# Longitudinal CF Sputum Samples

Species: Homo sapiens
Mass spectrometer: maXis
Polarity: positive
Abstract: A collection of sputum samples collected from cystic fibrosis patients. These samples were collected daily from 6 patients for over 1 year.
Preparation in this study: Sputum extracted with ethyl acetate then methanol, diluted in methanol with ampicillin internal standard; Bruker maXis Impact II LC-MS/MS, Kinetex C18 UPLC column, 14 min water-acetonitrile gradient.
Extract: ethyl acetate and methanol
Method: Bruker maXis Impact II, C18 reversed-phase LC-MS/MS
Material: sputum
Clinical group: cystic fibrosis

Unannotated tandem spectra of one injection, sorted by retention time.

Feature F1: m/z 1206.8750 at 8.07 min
184.074 33
361.273 9
364.260 9
577.542 7
657.221 7
718.570 26
720.588 100
721.599 50
722.588 15
723.609 6

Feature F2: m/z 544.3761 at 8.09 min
257.266 4
319.108 27
320.118 4
372.367 8
375.169 100
376.175 13
390.368 11
431.231 29
432.235 6
487.298 5

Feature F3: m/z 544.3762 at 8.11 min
95.084 8
263.051 10
319.107 29
372.357 14
375.170 100
376.173 18
390.382 7
393.184 6
431.234 28
487.301 8

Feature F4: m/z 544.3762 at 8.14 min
263.045 12
319.108 40
320.116 5
375.173 100
376.176 16
390.380 7
391.376 7
393.180 12
431.233 17
487.299 5

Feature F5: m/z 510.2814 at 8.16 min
104.105 3
198.140 3
213.945 3
337.210 3
397.150 4
453.216 52
454.220 16
455.219 3
471.223 5
510.283 100

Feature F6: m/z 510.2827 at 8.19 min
104.103 18
112.090 24
126.090 15
184.068 17
201.095 15
204.086 15
349.245 15
453.209 53
454.221 15
510.283 100

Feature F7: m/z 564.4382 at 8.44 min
86.095 8
104.106 100
105.108 4
124.999 16
184.073 79
240.100 3
282.282 3
310.302 3
562.429 5
564.439 69

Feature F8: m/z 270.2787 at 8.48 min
93.071 9
100.074 9
116.105 18
161.129 10
189.127 9
252.265 8
253.270 5
270.275 100

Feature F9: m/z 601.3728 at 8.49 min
149.057 27
163.108 26
267.120 91
268.127 21
323.186 100
324.189 29
415.175 21
471.236 30
472.237 17
527.300 11

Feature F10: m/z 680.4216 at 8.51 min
184.073 20
219.188 2
314.276 2
323.195 2
530.313 2
536.513 2
677.402 3
678.409 2
678.473 2
680.420 100

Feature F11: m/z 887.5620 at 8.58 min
184.072 91
185.076 11
283.017 48
339.290 12
341.303 26
625.520 14
626.523 10
627.532 100
628.548 34
629.544 80

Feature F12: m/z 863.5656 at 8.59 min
95.087 8
137.131 15
184.072 100
185.078 17
601.526 14
602.518 9
603.534 91
604.537 33
605.545 57
606.552 13

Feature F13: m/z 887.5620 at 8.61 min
184.072 69
283.015 14
339.295 15
341.305 26
625.512 27
626.521 13
627.531 100
628.535 30
629.553 53
630.557 12

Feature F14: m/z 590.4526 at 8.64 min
86.095 5
104.106 87
105.111 9
124.997 19
166.060 5
181.023 6
184.073 100
587.548 5
588.437 22
590.455 71

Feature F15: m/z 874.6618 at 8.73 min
146.983 3
184.072 100
185.077 9
813.562 4
817.612 4
818.607 4
872.659 4
874.666 5

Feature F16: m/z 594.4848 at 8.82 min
104.106 100
105.110 12
124.998 27
184.076 82
208.141 8
239.091 7
459.296 9
528.397 7
591.461 8
594.488 60

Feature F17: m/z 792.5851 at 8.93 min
146.980 11
184.072 100
587.541 7
605.549 35
606.552 15
609.521 6
733.513 31
734.515 14
735.521 7
792.586 27

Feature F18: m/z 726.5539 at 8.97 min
146.980 15
184.072 31
337.271 41
339.289 38
361.271 18
363.288 20
542.489 100
543.494 30
666.482 62
667.485 29

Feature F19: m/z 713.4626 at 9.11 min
184.072 100
259.168 15
323.147 69
324.153 18
337.270 16
379.211 44
415.177 13
471.199 12
471.235 10
542.488 13

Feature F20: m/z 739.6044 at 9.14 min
184.073 16
381.297 100
382.300 22
383.304 3

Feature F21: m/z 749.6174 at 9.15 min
184.072 100
185.075 10
186.077 3
361.273 6
385.271 4
605.549 18
606.552 11
607.557 3
746.602 6
747.601 3

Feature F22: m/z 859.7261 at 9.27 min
184.072 100
184.107 3
185.075 12
186.075 5
855.700 9
856.706 13
857.715 6
859.729 3

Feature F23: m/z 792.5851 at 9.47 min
146.980 2
184.072 100
185.076 7
605.549 21
606.554 12
607.557 3
733.515 6
734.512 3
735.527 3
792.584 6

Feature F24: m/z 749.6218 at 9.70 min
184.072 100
185.075 10
361.273 5
605.548 16
606.554 11
607.556 2
746.601 4
747.606 3

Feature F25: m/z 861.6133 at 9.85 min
184.073 100
185.076 9
262.251 65
263.250 7
500.476 14
502.499 9
518.488 66
519.496 33
842.589 10
857.706 13

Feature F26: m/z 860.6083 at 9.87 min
184.073 100
185.076 9
262.252 57
280.260 9
500.478 13
501.491 8
518.491 68
519.494 29
842.602 13
858.714 6

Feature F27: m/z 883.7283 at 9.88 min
184.072 100
184.143 3
185.078 13
283.017 2
627.536 2
879.698 5
880.715 9
881.712 8

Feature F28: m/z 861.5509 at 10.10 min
184.073 47
415.175 100
416.177 20
471.237 73
472.242 26
527.300 92
528.304 39
563.231 33
581.239 35
637.301 21

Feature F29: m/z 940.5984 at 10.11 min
473.241 4
528.310 3
529.308 3
564.233 5
582.240 3
638.309 3
694.376 3
695.363 3
938.570 3
940.601 100

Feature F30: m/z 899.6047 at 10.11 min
184.073 27
185.076 6
203.147 5
219.179 18
220.177 6
681.429 6
841.598 4
844.639 4
897.597 6
899.600 100

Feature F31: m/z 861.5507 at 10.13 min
184.071 100
185.079 10
415.183 16
471.245 28
472.250 13
527.306 27
528.293 18
563.225 15
581.235 12
675.353 10

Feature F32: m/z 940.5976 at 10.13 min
184.101 15
473.193 15
527.303 15
529.293 18
638.316 16
745.481 19
754.514 23
937.594 33
938.568 21
940.594 100

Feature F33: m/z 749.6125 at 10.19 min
184.072 100
185.075 11
361.274 7
605.548 17
606.555 9
607.559 3
746.607 3

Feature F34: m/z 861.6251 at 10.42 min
133.079 8
184.073 100
361.278 10
387.296 8
389.308 11
389.389 10
632.356 10
858.712 9
859.751 10
861.633 10

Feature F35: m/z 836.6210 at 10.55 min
146.981 10
184.072 100
361.278 18
362.275 9
363.285 7
653.539 10
774.563 7
777.544 7
834.582 8
836.611 21

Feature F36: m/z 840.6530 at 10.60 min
184.072 100
185.085 11
653.553 14
778.533 6
783.521 9
785.571 8
836.606 9
837.633 6
838.635 9
840.662 11

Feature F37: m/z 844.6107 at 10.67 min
146.981 16
184.071 100
185.075 6
506.229 5
780.549 5
783.546 5
785.544 9
787.573 6
788.577 7
844.615 10

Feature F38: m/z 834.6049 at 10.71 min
146.981 21
184.071 100
185.070 19
186.081 15
361.274 37
362.273 17
650.576 15
651.527 18
776.523 27
831.641 15

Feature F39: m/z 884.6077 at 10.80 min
184.073 19
185.071 6
283.017 3
338.159 4
417.256 4
538.522 3
828.497 3
881.723 3
882.705 3
884.604 100

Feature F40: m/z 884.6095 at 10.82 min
184.072 47
207.995 3
305.980 3
365.106 3
538.514 3
818.604 3
880.708 5
881.710 3
884.610 100

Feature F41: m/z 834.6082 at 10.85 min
146.981 20
184.073 100
361.266 12
363.282 7
651.528 9
652.525 8
693.618 7
775.516 8
777.529 12
834.601 19

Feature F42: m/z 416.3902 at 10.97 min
122.091 5
150.094 11
151.095 16
152.095 7
416.388 100

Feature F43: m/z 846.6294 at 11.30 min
105.067 10
165.086 8
184.073 100
363.363 9
780.546 8
787.568 9
788.566 8
807.995 12
844.619 12
846.627 20

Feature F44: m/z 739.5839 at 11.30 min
124.998 8
184.072 100
186.079 14
290.139 8
308.149 13
361.272 7
683.503 28
684.501 9
735.571 7
737.469 21

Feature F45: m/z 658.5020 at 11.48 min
89.057 10
227.090 8
311.295 12
544.367 8
546.362 30
547.376 8
655.355 7
655.493 13
656.490 7
658.495 100

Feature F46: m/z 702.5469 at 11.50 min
124.997 3
184.073 100
185.076 4
284.297 3
337.273 11
338.281 3
339.289 18
364.260 4
522.540 4
523.525 3

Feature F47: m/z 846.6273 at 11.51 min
184.072 100
371.112 10
780.544 14
785.531 9
786.530 11
787.588 12
789.574 19
807.997 13
844.616 19
846.630 12

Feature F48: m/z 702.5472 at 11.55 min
184.072 100
185.068 4
284.287 4
337.276 15
338.278 6
339.285 12
340.289 4
364.268 5
522.521 4
523.525 5

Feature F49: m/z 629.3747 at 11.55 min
174.134 10
181.089 11
210.150 8
266.287 8
268.302 20
356.073 8
552.344 12
585.534 20
614.628 10
629.374 100

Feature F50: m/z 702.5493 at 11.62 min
109.099 4
184.072 100
185.071 5
313.275 4
337.271 21
339.291 14
364.264 4
365.261 4
522.524 5
563.534 5

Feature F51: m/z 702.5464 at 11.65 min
149.131 5
177.083 4
184.072 100
337.272 27
338.283 6
339.291 17
340.289 5
357.075 5
523.524 5
563.540 8

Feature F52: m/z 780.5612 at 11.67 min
86.095 7
146.989 11
164.990 12
184.072 100
337.268 7
361.271 10
389.311 13
721.478 17
723.492 8
780.565 23

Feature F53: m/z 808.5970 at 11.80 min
127.109 6
161.133 6
172.125 8
179.095 8
184.072 100
185.073 10
337.272 8
361.271 9
625.518 5
749.518 11

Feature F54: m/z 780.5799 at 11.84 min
146.980 8
184.072 100
361.274 12
365.300 5
389.307 13
390.307 5
597.481 8
599.503 7
721.471 9
723.496 6

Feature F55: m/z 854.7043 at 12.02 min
184.073 100
185.074 13
670.610 3
671.494 3
757.549 4
783.593 5
796.497 3
810.030 4
852.567 4
852.688 12

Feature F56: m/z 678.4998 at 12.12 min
184.070 100
185.072 10
282.283 14
295.187 6
308.292 7
375.242 6
451.230 6
561.365 7
676.523 7
678.492 7

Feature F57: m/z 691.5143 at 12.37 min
139.077 11
184.073 66
184.171 11
242.070 9
265.148 7
363.162 7
465.225 7
579.396 24
689.494 51
691.511 100

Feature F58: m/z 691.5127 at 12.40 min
139.150 6
184.073 97
283.276 6
379.283 6
505.342 6
577.398 6
579.386 11
641.583 7
689.508 29
691.514 100

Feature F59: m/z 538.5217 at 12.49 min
121.061 2
193.085 6
252.269 15
253.268 5
264.268 100
265.275 22
282.278 36
283.277 5
303.231 2
502.497 3

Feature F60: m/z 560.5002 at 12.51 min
121.058 5
187.106 5
295.229 5
327.140 6
345.164 5
519.369 5
542.489 5
557.489 6
558.440 7
560.502 100

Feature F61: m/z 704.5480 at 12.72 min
184.073 100
185.078 18
247.028 4
286.139 7
323.166 4
339.289 24
340.292 7
351.165 6
356.064 4
563.538 8

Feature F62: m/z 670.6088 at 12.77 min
99.075 7
143.071 7
165.049 7
264.269 7
291.189 6
405.252 9
523.401 7
543.471 7
668.468 8
670.612 100

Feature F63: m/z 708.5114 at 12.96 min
184.072 100
185.075 13
495.272 19
496.259 7
551.329 43
552.330 29
607.389 48
608.395 9
609.395 8
663.452 26

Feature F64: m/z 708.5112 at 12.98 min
184.073 36
439.199 12
495.266 63
496.265 24
551.330 100
552.329 41
607.388 78
608.391 34
663.454 64
664.456 35

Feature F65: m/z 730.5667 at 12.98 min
184.072 100
185.076 4
265.256 6
337.271 10
338.278 5
339.290 17
340.296 7
685.429 7
686.440 18
687.454 6

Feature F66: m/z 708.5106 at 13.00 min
184.073 20
495.266 59
496.267 12
551.327 90
552.332 34
607.390 100
608.394 49
663.454 84
664.457 39
665.456 12

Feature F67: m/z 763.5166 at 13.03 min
100.110 6
101.070 96
146.980 4
164.007 3
184.072 100
185.074 14
607.385 4
608.391 3
663.454 3
705.484 4

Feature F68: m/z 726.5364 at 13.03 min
184.073 4
339.292 5
361.273 21
362.278 7
364.263 4
551.336 4
608.400 4
685.434 100
686.436 39
687.442 14

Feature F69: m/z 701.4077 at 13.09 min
184.072 80
185.075 9
266.282 11
279.268 11
337.276 31
339.289 100
364.264 32
685.435 69
686.435 40
701.409 59

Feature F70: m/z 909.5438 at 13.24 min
184.075 67
247.165 22
283.019 100
341.311 12
627.532 22
629.554 13
631.557 12
649.517 22
907.521 24
909.546 49

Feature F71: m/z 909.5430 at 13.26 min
184.072 74
247.170 17
283.020 100
341.305 18
627.532 27
628.533 23
629.552 26
631.558 16
649.517 28
909.542 71

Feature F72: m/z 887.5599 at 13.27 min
184.073 45
283.019 100
341.306 14
605.545 18
606.557 10
627.530 68
628.540 28
629.545 24
630.541 10
885.560 18

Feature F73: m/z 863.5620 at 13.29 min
184.070 43
207.996 18
283.026 19
601.518 28
602.522 12
603.533 100
604.531 28
605.551 63
606.551 31
655.600 12

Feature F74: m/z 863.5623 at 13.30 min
123.114 11
146.979 13
184.070 42
283.014 13
601.519 18
602.509 10
603.532 100
604.540 36
605.551 72
606.557 21

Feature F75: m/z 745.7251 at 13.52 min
159.081 13
184.072 100
447.249 11
603.541 29
605.550 71
606.552 39
607.551 12
626.155 10
678.073 10
741.856 10

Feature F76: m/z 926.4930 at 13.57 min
864.889 2
922.014 100
923.014 64
924.010 18

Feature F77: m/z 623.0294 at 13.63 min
84.078 22
177.085 24
248.985 21
404.447 27
415.971 23
416.956 21
477.988 42
540.004 100
558.013 32
623.031 90

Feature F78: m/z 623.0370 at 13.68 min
394.972 16
405.321 15
415.506 17
477.996 27
509.283 13
540.004 54
541.009 13
545.016 14
558.007 16
623.035 100

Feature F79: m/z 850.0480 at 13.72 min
112.056 9
308.934 8
328.906 9
559.695 11
607.170 9
636.467 7
682.378 7
808.000 100
808.985 11
810.004 10

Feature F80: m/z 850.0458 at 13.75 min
233.140 7
668.163 7
684.225 7
714.670 7
808.004 100
808.093 7
808.986 11
809.047 14
810.027 7
850.042 9
